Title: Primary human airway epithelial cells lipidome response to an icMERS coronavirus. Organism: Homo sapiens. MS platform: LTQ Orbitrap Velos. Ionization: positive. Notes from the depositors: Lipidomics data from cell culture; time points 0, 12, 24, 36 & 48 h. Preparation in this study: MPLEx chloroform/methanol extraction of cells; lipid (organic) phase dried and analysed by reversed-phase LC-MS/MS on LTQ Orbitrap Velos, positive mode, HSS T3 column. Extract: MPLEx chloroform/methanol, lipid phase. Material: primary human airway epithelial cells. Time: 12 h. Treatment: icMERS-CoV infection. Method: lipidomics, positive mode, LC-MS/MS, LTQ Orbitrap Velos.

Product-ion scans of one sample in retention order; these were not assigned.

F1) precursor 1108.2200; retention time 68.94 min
554.6148 / 100; 555.6180 / 77; 553.6110 / 73; 552.6076 / 17; 556.6207 / 16; 521.3521 / 7; 297.3347 / 3; 298.3371 / 2; 296.3359 / 2; 504.3252 / 2; 546.3687 / 2; 1095.0474 / 2; 106.8799 / 2; 106.8842 / 2; 878.7243 / 2; 377.9421 / 2; 478.0511 / 1; 385.7679 / 1

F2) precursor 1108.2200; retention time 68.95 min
554.7234 / 100; 555.7291 / 76; 553.7598 / 73; 556.7252 / 20; 552.7659 / 16; 521.4492 / 7; 546.5082 / 2; 1090.2679 / 2; 547.6021 / 2; 519.4764 / 1

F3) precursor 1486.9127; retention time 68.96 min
1470.2239 / 100; 885.7634 / 78; 867.6735 / 76; 881.7214 / 56; 1469.2201 / 56; 895.5188 / 46; 899.9188 / 46; 872.7117 / 44; 855.7207 / 40; 913.7341 / 35; 638.6145 / 33; 880.0630 / 33; 785.7597 / 32; 941.4611 / 28; 1042.2391 / 28; 1471.2007 / 27; 1451.7134 / 26; 897.8434 / 24; 887.6262 / 24; 1427.6222 / 23; 910.8778 / 22; 1254.1519 / 22; 1360.3129 / 22; 861.7500 / 22; 1382.9386 / 21; 1307.4158 / 20; 900.9775 / 20; 893.5934 / 19

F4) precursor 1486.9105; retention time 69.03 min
880.7892 / 100; 1426.2909 / 77; 1468.4419 / 67; 1469.5537 / 66; 574.0465 / 62; 866.6044 / 60; 1247.0197 / 56; 899.9015 / 48; 700.7925 / 45; 779.7849 / 45; 793.8287 / 42; 851.8514 / 42; 1149.2615 / 41; 628.6382 / 40; 1367.2236 / 39; 1143.2947 / 38; 893.2695 / 38; 1253.3083 / 36; 1175.2804 / 34; 1454.2344 / 34; 1381.2076 / 33; 895.7638 / 31; 885.8441 / 30; 888.2535 / 30; 616.5108 / 30; 882.9102 / 29; 787.9741 / 28; 938.7615 / 28

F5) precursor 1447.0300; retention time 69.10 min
871.6671 / 100; 872.7505 / 68; 853.6937 / 42; 854.6981 / 18; 1297.4463 / 17; 1387.2260 / 16; 1429.4481 / 15; 870.7573 / 14; 576.8401 / 12; 846.3750 / 12; 899.8054 / 11; 843.6641 / 11; 1177.4655 / 10; 881.6044 / 10; 597.6443 / 8; 1283.5533 / 8; 699.4223 / 7; 1048.1196 / 7; 1163.0330 / 7; 576.0455 / 7; 577.5552 / 7; 895.8438 / 7; 1117.0240 / 7; 1204.9725 / 7; 1007.1260 / 7; 895.2179 / 7; 1159.1584 / 6; 1193.0431 / 6

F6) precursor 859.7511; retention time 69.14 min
841.9512 / 100; 674.7855 / 29; 184.1538 / 25; 577.7191 / 22; 842.8739 / 20; 718.8083 / 18; 549.6265 / 16; 548.7632 / 12; 799.9008 / 11; 576.9774 / 11; 823.9814 / 9; 605.8204 / 8; 590.6942 / 7; 801.8362 / 7; 786.0121 / 7; 603.5780 / 7; 604.7049 / 6; 589.8262 / 6; 824.9771 / 5; 673.6534 / 5; 574.7117 / 5; 772.9386 / 5; 602.6343 / 5; 561.5845 / 5; 573.7490 / 5; 814.0171 / 4; 547.6034 / 4; 771.8370 / 4

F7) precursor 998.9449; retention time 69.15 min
746.5113 / 100; 184.0739 / 81; 747.5162 / 29; 420.6939 / 24; 745.7253 / 23; 106.8912 / 23; 655.7595 / 23; 915.3263 / 22; 265.1805 / 22; 189.9002 / 22; 501.8061 / 21; 188.0239 / 20; 588.8945 / 19

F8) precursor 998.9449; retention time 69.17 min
981.1442 / 100; 939.0635 / 44; 605.6891 / 40; 982.0936 / 40; 964.0962 / 26; 953.3474 / 21; 941.1112 / 19; 957.2000 / 17; 940.0743 / 15; 963.1582 / 14; 899.2427 / 14; 746.7004 / 14; 394.3570 / 10; 967.0077 / 9; 937.1257 / 9; 687.6369 / 8; 920.9705 / 8; 923.1343 / 8; 911.1392 / 8; 756.9966 / 7; 787.6975 / 7; 747.6940 / 7; 895.2094 / 7; 901.3469 / 7; 913.8619 / 6; 770.8307 / 6; 630.0312 / 6; 827.8177 / 6

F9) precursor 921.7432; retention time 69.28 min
552.7089 / 100; 905.0200 / 14; 904.0150 / 7; 600.6948 / 7; 836.8599 / 5; 620.7531 / 4; 624.7327 / 4; 861.7396 / 4; 599.6312 / 3; 889.9409 / 3; 602.5754 / 3; 903.2175 / 3; 886.9938 / 3; 621.6540 / 3; 553.5898 / 2; 650.5621 / 2; 606.7122 / 2; 601.7719 / 2; 370.4380 / 2; 639.8611 / 2; 339.4071 / 2; 626.7360 / 2; 906.6038 / 2; 603.8336 / 2; 619.8248 / 2; 829.8433 / 2; 622.8699 / 1; 623.7340 / 1

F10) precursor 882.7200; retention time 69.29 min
865.8878 / 100; 864.9490 / 35; 561.7449 / 27; 573.7307 / 24; 600.7817 / 20; 628.8365 / 19; 798.0110 / 12; 611.4445 / 10; 823.7670 / 10; 583.8098 / 9; 627.8763 / 9; 824.8580 / 9; 585.6013 / 8; 741.8401 / 7; 587.7596 / 7; 613.5211 / 6; 547.6959 / 6; 847.9343 / 6; 822.8204 / 6; 575.7504 / 5; 597.7186 / 4; 545.8135 / 4; 867.6500 / 4; 755.6925 / 4; 714.7061 / 3; 533.7557 / 3; 623.8179 / 3; 572.6593 / 3

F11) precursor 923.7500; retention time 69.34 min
553.7012 / 100; 552.7191 / 52; 865.8945 / 52; 906.0320 / 19; 554.7343 / 16; 907.0134 / 15; 838.8168 / 7; 864.0775 / 6; 865.0144 / 5; 603.7430 / 4; 905.3391 / 4; 622.6192 / 3; 641.6377 / 3; 728.7604 / 3; 666.7103 / 3; 625.5305 / 3; 862.8062 / 3; 599.7171 / 2; 370.4254 / 2; 888.3899 / 2; 638.6920 / 2; 893.7317 / 2; 605.6913 / 2; 601.7631 / 2; 481.4328 / 2; 575.6237 / 2; 768.0408 / 2; 591.8014 / 2

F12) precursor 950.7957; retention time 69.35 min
552.7340 / 100; 603.7509 / 45; 493.5602 / 40; 553.8202 / 34; 791.8671 / 27; 509.5879 / 26; 521.5396 / 26; 933.0975 / 23; 774.7114 / 22; 537.5151 / 20; 619.6964 / 17; 763.8071 / 16; 773.7864 / 15; 932.1401 / 15; 601.6788 / 12; 667.7798 / 12; 491.4385 / 11; 892.9838 / 11; 792.7822 / 10; 820.0780 / 10; 865.8481 / 9; 802.8875 / 9; 916.9758 / 8; 891.7346 / 8; 465.5315 / 7; 820.9551 / 6; 651.7261 / 6; 907.0172 / 6

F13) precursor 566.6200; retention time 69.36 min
548.7815 / 100; 549.7480 / 46; 547.7748 / 8

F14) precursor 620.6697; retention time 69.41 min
284.3475 / 100; 602.7251 / 16; 603.7406 / 13; 312.3736 / 10; 298.3531 / 5; 590.7886 / 4

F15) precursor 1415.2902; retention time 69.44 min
1398.3541 / 100; 1356.6390 / 95; 811.6482 / 88; 1159.1871 / 71; 1359.4161 / 67; 852.6414 / 63; 801.7709 / 60; 1254.1110 / 60; 1039.9753 / 57; 679.5539 / 51; 1381.8344 / 50; 1291.6351 / 50; 736.7819 / 49; 1265.1154 / 48; 1386.8347 / 48; 1357.5723 / 47; 1275.2690 / 47; 1301.5160 / 46; 1338.4856 / 45; 1162.1029 / 44; 1384.2667 / 41; 1380.6118 / 41; 657.4519 / 39; 1399.1591 / 37; 1296.1512 / 37; 742.1544 / 36; 1111.2769 / 36; 751.8164 / 35

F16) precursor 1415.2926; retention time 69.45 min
1355.6204 / 100; 1398.4485 / 73; 828.7778 / 47; 758.5314 / 40; 837.9391 / 33; 850.6324 / 31; 1318.2252 / 31; 1131.4591 / 30; 1252.3262 / 24; 1052.8475 / 23; 1045.1259 / 23; 826.9535 / 20; 528.6228 / 19; 993.7129 / 19; 1208.2988 / 19; 1361.5959 / 19; 1214.9231 / 19; 812.8833 / 18; 577.7548 / 18; 882.1367 / 18; 1353.5564 / 18; 1344.6918 / 17; 1269.7374 / 17; 851.6859 / 17; 1047.0697 / 17; 729.6907 / 17; 1296.7058 / 17; 785.2900 / 17

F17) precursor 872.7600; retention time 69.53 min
855.9197 / 100; 603.6623 / 43; 602.6384 / 29; 577.6479 / 27; 575.6381 / 27; 601.6565 / 24; 576.6416 / 22; 573.6201 / 22; 549.5740 / 17; 574.6321 / 16; 855.2607 / 15; 837.9011 / 14; 548.5978 / 14; 687.7322 / 11; 600.6472 / 11; 572.6396 / 10; 547.6023 / 9; 605.6399 / 5; 599.6355 / 5; 604.6436 / 4; 629.6899 / 3; 571.6219 / 3; 587.6827 / 2; 854.2084 / 2; 550.6580 / 2; 616.8281 / 2; 627.6813 / 2; 311.3726 / 2

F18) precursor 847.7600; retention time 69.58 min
576.6362 / 100; 548.6089 / 62; 575.6707 / 45; 830.9125 / 37; 547.6271 / 34; 604.6675 / 8; 577.5974 / 6; 578.6209 / 6; 603.6958 / 3; 830.0995 / 3; 812.8738 / 3; 550.5668 / 3; 549.5612 / 3; 602.6546 / 2; 574.7092 / 2

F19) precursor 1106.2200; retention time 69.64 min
553.6111 / 100; 552.6082 / 50; 554.6145 / 49; 518.3408 / 6; 296.3306 / 4; 519.3409 / 3; 297.3342 / 3; 534.5930 / 2; 490.3104 / 2; 491.3087 / 2; 546.3727 / 1; 535.5973 / 1; 646.9602 / 1

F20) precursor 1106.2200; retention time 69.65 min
553.7107 / 100; 554.6843 / 51; 552.7267 / 50; 518.4019 / 3; 519.4518 / 3; 555.6333 / 1; 547.6149 / 1; 546.5889 / 1

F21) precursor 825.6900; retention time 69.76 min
571.5987 / 100; 543.5571 / 95; 597.6404 / 77; 569.5723 / 45; 625.6515 / 25; 599.6456 / 17; 545.5802 / 13; 549.5939 / 13; 521.5602 / 8; 808.0162 / 8; 575.6219 / 7; 547.6660 / 5; 603.7349 / 3; 517.5334 / 3; 552.7351 / 3; 766.6956 / 3; 577.7028 / 3; 572.5276 / 2; 523.7036 / 2; 809.0243 / 2

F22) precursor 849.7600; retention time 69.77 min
577.6167 / 100; 578.6138 / 92; 832.8782 / 80; 549.5702 / 69; 550.5795 / 60; 576.6201 / 57; 548.5836 / 40; 551.5999 / 24; 575.5925 / 20; 604.6358 / 19; 605.6138 / 16; 552.6055 / 16; 606.6249 / 14; 603.6613 / 14; 547.5837 / 9; 814.9362 / 8; 602.6461 / 6; 832.0187 / 5; 574.6442 / 3; 790.8159 / 3; 593.6028 / 3; 597.6274 / 3; 522.6047 / 3; 523.6088 / 3; 579.5502 / 3; 632.6900 / 2; 567.5995 / 2; 580.6001 / 2

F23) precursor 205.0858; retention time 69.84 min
149.1325 / 100; 121.1011 / 83; 130.1234 / 78; 135.1160 / 58; 131.8862 / 57

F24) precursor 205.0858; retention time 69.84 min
149.0553 / 100; 188.1979 / 23; 145.1488 / 16; 164.0319 / 14; 121.0991 / 11; 142.9273 / 6; 161.1166 / 5; 146.1033 / 4; 159.1575 / 3

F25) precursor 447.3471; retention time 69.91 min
289.1596 / 100; 141.0734 / 65; 307.1983 / 31; 85.0912 / 22; 99.0805 / 15; 288.3278 / 12; 148.9716 / 5; 431.2357 / 4; 429.3538 / 3; 83.0634 / 2; 290.0249 / 1; 411.4255 / 1

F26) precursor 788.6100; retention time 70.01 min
184.0208 / 100; 603.6309 / 23; 770.8774 / 13; 184.9631 / 9; 769.9426 / 8; 552.6561 / 8; 771.6893 / 4; 531.5719 / 4; 545.5979 / 4; 532.6289 / 3; 728.8346 / 2; 560.5751 / 2; 524.6108 / 2; 559.5944 / 2; 506.5829 / 2; 647.6656 / 2; 504.5493 / 2; 730.7231 / 2; 728.0510 / 2; 752.8600 / 1; 548.6806 / 1; 668.7262 / 1; 186.0414 / 1; 604.4474 / 1

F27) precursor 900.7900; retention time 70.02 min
883.8925 / 100; 603.6313 / 34; 601.6442 / 31; 602.6547 / 31; 600.6533 / 20; 883.1218 / 12; 865.9415 / 10; 629.6671 / 9; 576.6552 / 8; 577.6433 / 7; 575.6210 / 7; 628.6536 / 7; 599.6298 / 6; 604.5912 / 4; 605.6813 / 4; 884.6509 / 3; 574.6257 / 3; 627.6976 / 2; 573.6232 / 2; 882.2047 / 2; 631.7467 / 1; 340.3937 / 1; 630.6356 / 1; 339.3104 / 1

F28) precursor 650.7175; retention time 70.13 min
633.7347 / 100; 632.6885 / 29; 295.3114 / 27; 323.3571 / 25; 368.4286 / 13; 356.4204 / 9; 367.3813 / 7; 328.3825 / 6; 300.3018 / 5; 153.1050 / 4; 590.6205 / 2; 620.7555 / 2; 594.5471 / 2; 608.7238 / 2; 267.2792 / 2; 125.1143 / 1; 354.4121 / 1; 211.2519 / 1; 225.1480 / 1

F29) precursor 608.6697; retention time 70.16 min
590.7952 / 100; 591.7471 / 53; 300.3613 / 29; 552.4391 / 24; 589.7690 / 16; 272.2868 / 11

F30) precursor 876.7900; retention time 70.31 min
577.6124 / 100; 576.6550 / 98; 605.6711 / 50; 859.9384 / 49; 604.6747 / 41; 575.6892 / 30; 603.6909 / 13; 858.9410 / 4; 578.6190 / 4; 606.6581 / 4; 595.6091 / 3; 841.9829 / 3; 607.6559 / 3; 625.6406 / 2; 579.6608 / 2; 551.6390 / 1; 574.7950 / 1

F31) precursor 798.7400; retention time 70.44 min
525.5831 / 100; 524.6014 / 94; 553.6148 / 81; 552.6490 / 62; 523.6472 / 30; 551.6593 / 16; 496.6882 / 8; 497.5648 / 8; 581.6709 / 7; 657.7355 / 6; 780.8917 / 5; 580.6586 / 3; 526.4684 / 3; 538.6100 / 3; 495.5436 / 3; 539.6927 / 2; 184.0638 / 2; 554.4146 / 2; 739.7665 / 1; 781.8833 / 1

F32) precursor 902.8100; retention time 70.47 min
603.6336 / 100; 885.9177 / 83; 602.6406 / 78; 605.6343 / 42; 604.6364 / 39; 601.6826 / 25; 577.6301 / 14; 576.6198 / 12; 631.6620 / 12; 630.6719 / 12; 867.9204 / 11; 885.0010 / 8; 575.6464 / 5; 578.6151 / 4; 629.6741 / 4; 579.6266 / 3; 621.5822 / 2; 886.8531 / 2; 884.1957 / 2; 606.5548 / 2; 633.7017 / 1; 339.3552 / 1; 597.6149 / 1; 647.5839 / 1; 580.7485 / 1

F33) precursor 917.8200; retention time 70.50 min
900.0225 / 100; 635.7081 / 51; 900.9785 / 49; 899.2058 / 39; 857.9756 / 38; 603.7500 / 28; 575.6772 / 27; 637.6218 / 26; 649.6748 / 24; 634.8961 / 21; 882.9437 / 18; 623.6873 / 17; 786.7954 / 15; 633.7425 / 13; 882.2612 / 13; 612.6716 / 12; 609.6085 / 12; 618.7726 / 10; 858.7329 / 10; 583.5933 / 10; 611.6821 / 9; 859.9220 / 9; 856.9904 / 9; 576.6591 / 8; 625.7430 / 8; 829.9406 / 8; 604.6610 / 8; 597.6366 / 8

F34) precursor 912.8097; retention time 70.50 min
895.9861 / 100; 613.6433 / 36; 615.6612 / 25; 895.3280 / 21; 627.6626 / 18; 589.6494 / 18; 603.6834 / 17; 575.6461 / 13; 877.9379 / 13; 641.6910 / 12; 601.6579 / 11; 587.6372 / 9; 630.7315 / 4; 629.6865 / 4; 599.7037 / 3; 628.7883 / 3; 896.7386 / 3; 561.6147 / 3; 339.3684 / 3; 639.7709 / 2; 617.6249 / 2; 655.7600 / 1; 577.7730 / 1; 573.7366 / 1

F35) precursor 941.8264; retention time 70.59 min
925.0255 / 100; 924.1119 / 51; 923.2369 / 42; 641.7218 / 16; 881.8912 / 14; 660.0930 / 14; 629.4072 / 13; 816.6423 / 12; 906.9672 / 12; 659.0397 / 12; 883.8438 / 11; 630.6852 / 9; 602.7938 / 9; 894.8785 / 9; 604.6578 / 8; 896.0876 / 8; 914.4150 / 8; 633.9149 / 8; 933.7257 / 8; 632.9055 / 7; 631.7681 / 7; 905.9821 / 7; 656.8083 / 7; 822.8278 / 6; 687.5237 / 5; 601.9221 / 5; 907.8412 / 5; 481.5579 / 5

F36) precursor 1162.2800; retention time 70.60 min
581.6423 / 100; 582.6458 / 50; 580.6393 / 50; 563.6276 / 2; 324.3630 / 2; 325.3641 / 1; 296.3317 / 1

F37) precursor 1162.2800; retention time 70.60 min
581.7865 / 100; 582.7551 / 50; 580.7918 / 50; 583.3806 / 2

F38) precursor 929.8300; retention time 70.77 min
912.9857 / 100; 629.6830 / 33; 630.6592 / 32; 912.0956 / 21; 604.6404 / 16; 603.6420 / 16; 628.6984 / 15; 605.6494 / 12; 631.6596 / 11; 894.9559 / 11; 632.6473 / 9; 606.6568 / 8; 602.6495 / 8; 577.7177 / 4; 627.6730 / 4; 601.6381 / 3; 647.6111 / 3; 657.6854 / 3; 658.6838 / 2; 911.1897 / 2; 625.6947 / 2; 576.6718 / 2; 894.0830 / 2; 623.6744 / 2; 656.7926 / 2; 578.7108 / 2; 633.7102 / 1; 340.3605 / 1

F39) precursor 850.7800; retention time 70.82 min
551.5874 / 100; 577.6279 / 95; 579.6276 / 90; 578.6303 / 72; 550.6020 / 65; 576.6340 / 48; 833.8954 / 33; 549.6106 / 31; 553.6052 / 28; 552.5967 / 26; 605.6317 / 25; 607.6605 / 13; 604.6292 / 13; 575.6041 / 11; 581.7258 / 10; 580.6300 / 10; 548.6095 / 10; 606.7561 / 9; 833.2839 / 6; 815.8416 / 5; 603.6335 / 4; 563.6727 / 4; 525.6545 / 4; 524.6089 / 4; 591.7131 / 4; 523.5302 / 3; 547.6017 / 3; 565.6570 / 2

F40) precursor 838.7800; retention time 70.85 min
565.6057 / 100; 564.6327 / 81; 538.5977 / 66; 539.6057 / 64; 579.6049 / 50; 578.6281 / 38; 553.5956 / 32; 552.6201 / 28; 821.8677 / 27; 537.6013 / 26; 551.6179 / 26; 563.6450 / 23; 593.6475 / 21; 567.6208 / 16; 566.6102 / 15; 550.6057 / 14; 592.6368 / 14; 577.6414 / 10; 524.5880 / 8; 820.8611 / 8; 791.6893 / 7; 536.6207 / 7; 525.6113 / 6; 549.6068 / 5; 779.7258 / 5; 591.6398 / 4; 761.7213 / 4; 580.6331 / 3

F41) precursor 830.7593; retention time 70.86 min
812.8915 / 100; 547.5090 / 42; 184.1117 / 30; 813.8629 / 24; 573.5653 / 24; 689.8171 / 18; 574.7145 / 15; 770.7773 / 13; 772.7802 / 10; 788.9919 / 9; 775.0310 / 8; 577.7941 / 7; 561.6614 / 7; 771.8953 / 6; 559.6189 / 6; 548.8005 / 6; 757.0405 / 5; 795.0216 / 5; 522.8156 / 5; 753.6404 / 5; 579.4760 / 5; 796.0839 / 5; 533.6344 / 4; 575.7257 / 4; 578.5786 / 4; 562.7284 / 4; 549.8886 / 4; 815.3533 / 4

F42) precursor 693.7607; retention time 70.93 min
676.8301 / 100; 675.9325 / 30; 633.4252 / 8; 675.1063 / 7; 635.5099 / 6; 677.6331 / 5; 634.4269 / 5; 370.4386 / 4; 371.4447 / 4; 637.7979 / 4; 658.1212 / 3; 647.8513 / 3; 427.4326 / 3; 657.4237 / 3; 604.5533 / 2; 357.4219 / 2; 684.6178 / 2; 620.1281 / 2; 436.7022 / 2; 664.4886 / 2; 576.6638 / 2; 338.3219 / 2; 651.8177 / 2; 625.0306 / 2; 666.0471 / 2; 563.4589 / 2; 184.1888 / 2; 519.2456 / 2

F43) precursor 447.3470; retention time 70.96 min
289.1016 / 100; 141.0831 / 59; 307.2416 / 28; 85.1156 / 16; 99.0657 / 12; 148.9690 / 6; 431.2304 / 4; 287.9195 / 3; 286.9419 / 2; 429.2414 / 2; 167.0644 / 1; 307.9361 / 1; 389.0681 / 1

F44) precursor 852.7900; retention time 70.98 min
579.6048 / 100; 578.6753 / 91; 552.6388 / 59; 553.5872 / 58; 577.7194 / 24; 551.6761 / 24; 835.9113 / 17; 607.6440 / 7; 550.6256 / 6; 580.5885 / 4; 606.6562 / 4; 524.5724 / 2; 581.6593 / 2; 835.0322 / 2; 554.2568 / 2; 525.5739 / 2; 549.6609 / 2; 605.7180 / 1; 523.5879 / 1

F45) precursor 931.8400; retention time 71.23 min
915.0148 / 100; 631.6847 / 94; 632.6954 / 80; 605.6769 / 53; 630.6975 / 50; 606.6890 / 34; 604.6714 / 31; 914.0587 / 19; 603.6660 / 14; 896.9694 / 11; 629.7032 / 10; 649.7549 / 10; 625.6628 / 7; 633.7056 / 6; 647.6971 / 5; 634.7516 / 5; 627.7428 / 3; 607.6619 / 3; 602.6697 / 3; 675.8433 / 2; 913.0269 / 2; 577.6210 / 2; 658.8185 / 2; 895.9778 / 1; 651.7639 / 1; 915.8239 / 1; 340.4021 / 1; 578.6754 / 1

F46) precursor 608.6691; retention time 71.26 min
590.8156 / 100; 591.8081 / 31; 589.8285 / 29; 296.3711 / 15; 548.6859 / 7

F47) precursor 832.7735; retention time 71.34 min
184.0735 / 100; 564.5381 / 19; 264.2688 / 17; 282.2803 / 16; 185.0782 / 10; 832.7668 / 8; 267.2690 / 5; 386.4296 / 5; 236.9828 / 5; 576.5624 / 5; 823.6782 / 5; 262.0003 / 5; 343.8409 / 4; 109.1013 / 4; 653.2300 / 4; 96.0753 / 4; 328.9184 / 4; 195.9611 / 4

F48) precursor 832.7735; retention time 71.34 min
549.6164 / 100; 814.9172 / 99; 575.6319 / 98; 576.6947 / 94; 816.0220 / 52; 563.7299 / 46; 355.1254 / 37; 773.1959 / 24; 504.7491 / 22; 564.6282 / 22; 559.6378 / 16; 797.9861 / 13; 791.0193 / 12; 561.6760 / 12; 577.5377 / 11; 775.1466 / 11; 548.6952 / 11; 184.1768 / 11; 474.6730 / 10; 503.3585 / 10; 647.7150 / 10; 533.5907 / 9; 281.1402 / 9; 796.9210 / 9; 592.6631 / 8; 587.5765 / 8; 562.8589 / 8; 603.7571 / 8

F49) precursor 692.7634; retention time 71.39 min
675.7782 / 100; 674.6734 / 12; 370.4588 / 8; 153.1697 / 2; 181.1891 / 2; 167.1192 / 2; 195.1981 / 1; 183.2198 / 1; 225.2405 / 1; 209.2339 / 1; 155.1625 / 1; 632.7672 / 1; 577.6636 / 1

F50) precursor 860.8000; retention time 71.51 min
577.5670 / 100; 575.6208 / 88; 843.8846 / 88; 842.8765 / 83; 603.5795 / 74; 604.6138 / 64; 576.5641 / 63; 589.7104 / 62; 532.6910 / 52; 561.6745 / 47; 578.6980 / 44; 602.6765 / 31; 502.6723 / 27; 563.6930 / 16; 591.5604 / 14; 266.3069 / 11; 592.6265 / 10; 606.6953 / 10; 825.9615 / 10; 601.6239 / 10; 605.7382 / 10; 587.5980 / 9; 802.9872 / 9; 573.6973 / 8; 580.6354 / 8; 535.7160 / 8; 801.0145 / 7; 548.7174 / 7

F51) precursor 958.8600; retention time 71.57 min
677.6646 / 100; 941.9878 / 76; 625.6342 / 42; 651.6334 / 28; 658.7227 / 24; 941.2448 / 24; 659.7155 / 17; 657.6844 / 16; 606.6429 / 13; 923.9926 / 12; 675.6803 / 11; 649.6746 / 10; 655.7356 / 10; 653.6451 / 9; 632.6824 / 9; 605.6078 / 8; 633.6672 / 7; 656.7049 / 7; 631.6964 / 6; 603.6100 / 5; 604.6664 / 5; 703.7363 / 5; 607.6779 / 5; 679.7664 / 4; 630.7020 / 4; 940.3740 / 4; 629.7433 / 3; 634.6687 / 3
